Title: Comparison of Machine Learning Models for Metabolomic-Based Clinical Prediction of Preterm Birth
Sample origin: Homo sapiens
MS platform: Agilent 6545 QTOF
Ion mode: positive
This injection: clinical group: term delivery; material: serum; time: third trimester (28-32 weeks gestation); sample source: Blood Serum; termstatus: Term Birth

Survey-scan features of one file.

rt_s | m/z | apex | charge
597 | 723.484 | 1.1e3 | -
597 | 489.338 | 1.0e3 | -
597 | 315.194 | 7.8e2 | -
597 | 373.236 | 4.5e2 | -
597 | 270.315 | 3.4e2 | -
597 | 223.988 | 3.1e2 | -
598 | 310.156 | 6.6e2 | -
598 | 70.991 | 1.4e3 | -
598 | 185.588 | 6.4e2 | -
598 | 194.593 | 5.4e2 | -
598 | 299.161 | 5.4e2 | -
598 | 206.101 | 4.7e2 | -
598 | 509.845 | 3.6e2 | -
598 | 249.182 | 6.1e2 | -
598 | 546.353 | 5.6e2 | -
598 | 161.096 | 4.9e2 | -
599 | 331.187 | 1.2e3 | -
599 | 215.107 | 5.2e2 | -
599 | 490.339 | 3.1e2 | -
599 | 370.257 | 6.0e2 | -
599 | 430.387 | 3.7e2 | -
599 | 393.158 | 3.6e2 | -
600 | 78.999 | 3.6e2 | -
600 | 91.008 | 9.7e2 | -
600 | 487.832 | 4.3e2 | -
600 | 110.009 | 3.4e2 | -
600 | 214.918 | 3.4e2 | -
600 | 570.354 | 3.4e2 | -
601 | 490.310 | 1.5e3 | 2
601 | 443.182 | 3.4e2 | -
601 | 313.234 | 4.0e2 | -
602 | 70.494 | 3.7e2 | -
602 | 327.192 | 3.4e2 | -
602 | 246.623 | 1.5e3 | 2
602 | 498.255 | 3.6e2 | -
602 | 539.317 | 6.4e2 | -
602 | 680.462 | 4.7e2 | -
603 | 235.166 | 3.6e2 | -
603 | 279.156 | 3.4e2 | -
603 | 269.208 | 6.5e2 | -
604 | 468.297 | 1.5e3 | -
604 | 679.458 | 1.3e3 | -
604 | 429.142 | 7.7e2 | -
604 | 203.971 | 3.6e2 | -
604 | 279.194 | 4.0e2 | -
605 | 92.006 | 4.6e2 | -
605 | 465.819 | 4.1e2 | -
606 | 329.207 | 7.6e2 | -
606 | 468.799 | 7.0e2 | -
606 | 467.260 | 1.2e3 | 1
606 | 607.383 | 5.3e2 | -
606 | 343.223 | 4.9e2 | -
606 | 309.622 | 4.4e2 | -
607 | 298.144 | 1.0e3 | -
607 | 277.631 | 3.9e2 | -
607 | 535.291 | 3.1e2 | -
607 | 618.245 | 5.4e2 | -
607 | 595.256 | 5.1e2 | -
607 | 269.643 | 4.4e2 | -
607 | 524.800 | 4.2e2 | -
607 | 765.986 | 1.0e3 | 2
607 | 991.669 | 9.7e2 | 1
607 | 296.145 | 8.8e2 | -
607 | 598.272 | 3.9e2 | -
607 | 808.474 | 3.4e2 | -
608 | 580.290 | 1.3e3 | 1
608 | 534.292 | 4.6e2 | -
608 | 313.669 | 4.2e2 | -
608 | 762.978 | 4.0e2 | 2
608 | 654.295 | 3.4e2 | -
608 | 597.280 | 1.1e3 | -
608 | 524.299 | 8.1e2 | 1
608 | 295.643 | 7.4e2 | -
608 | 280.171 | 4.4e2 | -
608 | 585.370 | 5.0e2 | 2
608 | 522.795 | 3.6e2 | -
609 | 499.346 | 5.3e2 | -
609 | 540.313 | 4.6e2 | -
609 | 356.526 | 3.8e2 | -
609 | 298.177 | 1.4e3 | -
609 | 276.633 | 7.8e2 | -
609 | 312.229 | 5.0e2 | -
609 | 445.312 | 3.5e2 | -
609 | 267.172 | 1.4e3 | -
609 | 292.654 | 1.1e3 | 2
609 | 98.984 | 7.6e2 | -
609 | 298.645 | 3.9e2 | -
611 | 212.053 | 4.5e2 | -
611 | 250.178 | 3.5e2 | -
611 | 635.432 | 1.1e3 | -
612 | 110.009 | 3.4e2 | -
613 | 443.806 | 4.3e2 | -
613 | 636.435 | 3.5e2 | -
613 | 223.988 | 3.4e2 | -
613 | 446.284 | 1.3e3 | 2
614 | 563.859 | 4.0e2 | -
614 | 321.239 | 3.3e2 | -
615 | 319.223 | 8.8e2 | -
615 | 280.654 | 8.1e2 | -
615 | 563.357 | 7.8e2 | -
615 | 100.076 | 3.2e2 | -
615 | 544.335 | 8.1e2 | -
616 | 101.071 | 3.4e2 | -
616 | 412.319 | 3.2e2 | -
616 | 313.234 | 3.5e2 | -
616 | 92.503 | 6.2e2 | -
616 | 90.976 | 4.5e2 | -
617 | 243.135 | 5.6e2 | -
618 | 203.599 | 8.0e2 | -
618 | 204.138 | 7.8e2 | -
618 | 329.207 | 3.3e2 | -
618 | 281.210 | 3.0e2 | -
619 | 372.273 | 4.1e2 | -
619 | 293.208 | 4.3e2 | -
619 | 825.552 | 4.1e2 | -
619 | 421.793 | 3.6e2 | -
619 | 424.271 | 1.4e3 | 2
620 | 110.008 | 3.7e2 | -
620 | 284.331 | 3.2e2 | -
620 | 541.344 | 9.1e2 | -
620 | 78.999 | 3.1e2 | -
620 | 259.631 | 5.4e2 | -
621 | 502.288 | 6.5e2 | -
621 | 621.417 | 4.5e2 | -
621 | 541.846 | 6.5e2 | -
621 | 184.003 | 3.4e2 | -
622 | 178.088 | 9.5e2 | -
622 | 438.297 | 1.3e3 | -
622 | 460.277 | 3.7e2 | -
622 | 592.409 | 3.1e2 | -
622 | 194.593 | 1.2e3 | -
622 | 70.494 | 3.1e2 | -
623 | 331.187 | 1.6e3 | 1
623 | 64.016 | 3.0e2 | -
623 | 591.406 | 9.0e2 | -
623 | 577.391 | 6.4e2 | -
623 | 249.184 | 6.4e2 | -
624 | 533.364 | 1.0e3 | -
624 | 531.351 | 1.4e3 | 1
624 | 513.340 | 5.7e2 | -
624 | 412.319 | 3.5e2 | -
625 | 285.153 | 1.4e3 | 2
625 | 285.202 | 5.5e2 | -
625 | 548.378 | 4.8e2 | -
625 | 402.759 | 4.1e2 | -
625 | 365.134 | 9.1e2 | -
625 | 569.298 | 5.1e2 | -
625 | 489.338 | 1.7e3 | 1
625 | 263.198 | 5.5e2 | -
626 | 402.258 | 9.5e2 | -
626 | 484.384 | 4.1e2 | -
626 | 516.853 | 3.2e2 | -
626 | 78.999 | 3.1e2 | -
626 | 519.833 | 6.1e2 | -
626 | 247.226 | 3.6e2 | -
626 | 781.526 | 5.5e2 | -
626 | 290.639 | 5.3e2 | -
627 | 96.960 | 3.3e2 | -
627 | 289.641 | 9.3e2 | 2
627 | 331.223 | 8.2e2 | -
627 | 341.208 | 4.2e2 | -
627 | 606.305 | 3.8e2 | -
627 | 636.405 | 3.4e2 | -
627 | 623.296 | 3.4e2 | -
627 | 317.208 | 3.3e2 | -
628 | 629.313 | 3.1e2 | -
628 | 104.107 | 7.1e2 | -
629 | 312.361 | 3.2e2 | -
629 | 713.442 | 3.3e2 | -
629 | 315.135 | 1.4e3 | -
629 | 504.348 | 7.2e2 | -
629 | 545.379 | 6.0e2 | -
629 | 161.096 | 4.7e2 | -
630 | 459.294 | 1.3e3 | 1
630 | 476.320 | 9.2e2 | -
630 | 57.069 | 3.6e2 | -
630 | 260.657 | 3.4e2 | -
630 | 249.124 | 9.6e2 | 2
630 | 575.333 | 6.1e2 | -
630 | 497.240 | 3.7e2 | -
630 | 503.258 | 3.2e2 | -
630 | 199.094 | 5.0e2 | -
630 | 480.343 | 4.5e2 | -
630 | 277.178 | 3.9e2 | -
631 | 497.318 | 1.2e3 | -
631 | 482.359 | 6.6e2 | -
631 | 669.415 | 4.3e2 | -
631 | 494.840 | 4.0e2 | -
632 | 64.016 | 3.7e2 | -
632 | 184.003 | 3.4e2 | -
632 | 547.379 | 6.0e2 | -
632 | 614.390 | 4.0e2 | -
632 | 380.244 | 3.2e2 | -
633 | 625.390 | 6.1e2 | -
633 | 283.187 | 3.9e2 | -
633 | 126.964 | 3.5e2 | -
634 | 497.819 | 7.8e2 | -
634 | 140.995 | 3.3e2 | -
634 | 214.918 | 3.0e2 | -
634 | 581.364 | 7.6e2 | 1
